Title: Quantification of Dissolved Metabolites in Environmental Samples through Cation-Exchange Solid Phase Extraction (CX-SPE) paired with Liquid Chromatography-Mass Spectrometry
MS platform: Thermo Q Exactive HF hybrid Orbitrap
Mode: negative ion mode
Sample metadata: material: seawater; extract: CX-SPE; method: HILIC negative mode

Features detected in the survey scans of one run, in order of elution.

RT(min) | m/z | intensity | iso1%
9.78 | 241.085 | 4.8e4 | -
9.78 | 146.054 | 4.6e4 | -
9.78 | 193.073 | 4.0e4 | -
9.78 | 162.030 | 3.9e4 | -
9.78 | 205.073 | 3.8e4 | -
9.78 | 115.029 | 3.7e4 | -
9.80 | 140.046 | 5.0e4 | -
9.80 | 203.056 | 3.7e4 | -
9.83 | 272.019 | 1.7e5 | -
9.83 | 84.008 | 1.0e5 | -
9.84 | 339.905 | 7.6e4 | -
9.84 | 237.090 | 5.2e4 | -
9.84 | 199.098 | 3.9e4 | -
9.86 | 90.009 | 1.6e5 | -
9.86 | 177.078 | 1.3e5 | -
9.86 | 202.073 | 9.5e4 | -
9.86 | 225.089 | 8.0e4 | -
9.86 | 203.093 | 6.8e4 | -
9.86 | 243.100 | 5.2e4 | -
9.86 | 200.057 | 5.0e4 | -
9.86 | 142.040 | 4.9e4 | -
9.87 | 76.987 | 5.7e4 | -
9.87 | 122.071 | 5.2e4 | -
9.87 | 94.997 | 4.8e4 | -
9.87 | 176.082 | 4.8e4 | -
9.87 | 151.051 | 4.0e4 | -
9.89 | 61.116 | 1.4e5 | -
9.89 | 177.991 | 6.6e4 | -
9.91 | 114.935 | 1.6e5 | -
9.91 | 87.019 | 1.3e5 | -
9.91 | 227.105 | 7.4e4 | -
9.91 | 61.027 | 6.7e4 | -
9.92 | 94.997 | 5.5e4 | -
9.94 | 77.969 | 2.6e5 | -
9.94 | 61.003 | 5.3e4 | -
9.95 | 122.035 | 1.7e5 | -
9.95 | 126.030 | 3.7e4 | -
10.02 | 118.050 | 1.6e5 | -
10.02 | 169.053 | 5.0e4 | -
10.02 | 61.009 | 4.5e4 | -
10.03 | 173.082 | 2.2e5 | -
10.05 | 122.035 | 2.6e5 | -
10.05 | 66.009 | 2.4e5 | -
10.05 | 108.019 | 1.6e5 | -
10.05 | 313.932 | 8.2e4 | -
10.05 | 69.008 | 7.5e4 | -
10.05 | 94.004 | 6.2e4 | -
10.05 | 104.024 | 4.6e4 | -
10.05 | 94.040 | 4.6e4 | -
10.05 | 79.029 | 3.6e4 | -
10.07 | 114.935 | 1.3e5 | -
10.07 | 93.008 | 1.1e5 | -
10.07 | 283.639 | 8.6e4 | -
10.07 | 162.078 | 8.2e4 | -
10.07 | 84.019 | 7.5e4 | -
10.07 | 135.067 | 6.9e4 | -
10.07 | 151.062 | 5.2e4 | -
10.07 | 188.057 | 5.1e4 | -
10.07 | 94.962 | 5.1e4 | -
10.07 | 180.078 | 4.9e4 | -
10.07 | 155.035 | 3.9e4 | -
10.07 | 146.055 | 3.7e4 | -
10.10 | 167.053 | 1.1e5 | -
10.11 | 212.133 | 7.0e4 | -
10.13 | 79.956 | 2.1e5 | -
10.13 | 141.000 | 1.4e5 | -
10.13 | 121.040 | 1.3e5 | -
10.13 | 183.067 | 9.4e4 | -
10.13 | 127.025 | 7.4e4 | -
10.13 | 112.998 | 6.6e4 | -
10.13 | 156.056 | 6.2e4 | -
10.13 | 174.067 | 6.0e4 | -
10.13 | 339.121 | 5.2e4 | -
10.13 | 224.093 | 4.7e4 | -
10.14 | 114.935 | 1.5e5 | -
10.14 | 138.019 | 1.3e5 | -
10.16 | 213.010 | 5.4e4 | -
10.16 | 207.030 | 4.2e4 | -
10.16 | 329.125 | 4.0e4 | -
10.16 | 168.024 | 3.6e4 | -
10.19 | 215.083 | 3.5e4 | -
10.21 | 537.213 | 5.0e4 | -
10.21 | 258.922 | 4.1e4 | -
10.23 | 61.116 | 1.4e5 | -
10.23 | 177.981 | 1.2e5 | -
10.23 | 212.133 | 6.4e4 | -
10.23 | 94.997 | 5.3e4 | -
10.23 | 61.004 | 4.8e4 | -
10.23 | 207.050 | 3.7e4 | -
10.23 | 171.102 | 3.6e4 | -
10.24 | 179.997 | 6.1e4 | -
10.27 | 125.899 | 6.5e4 | -
10.27 | 107.037 | 4.3e4 | -
10.27 | 176.082 | 3.7e4 | -
10.27 | 257.240 | 3.5e4 | -
10.29 | 268.902 | 4.7e4 | -
10.29 | 74.961 | 4.3e4 | -
10.30 | 61.027 | 6.3e4 | -
10.34 | 61.036 | 7.3e4 | -
10.37 | 221.024 | 1.3e5 | -
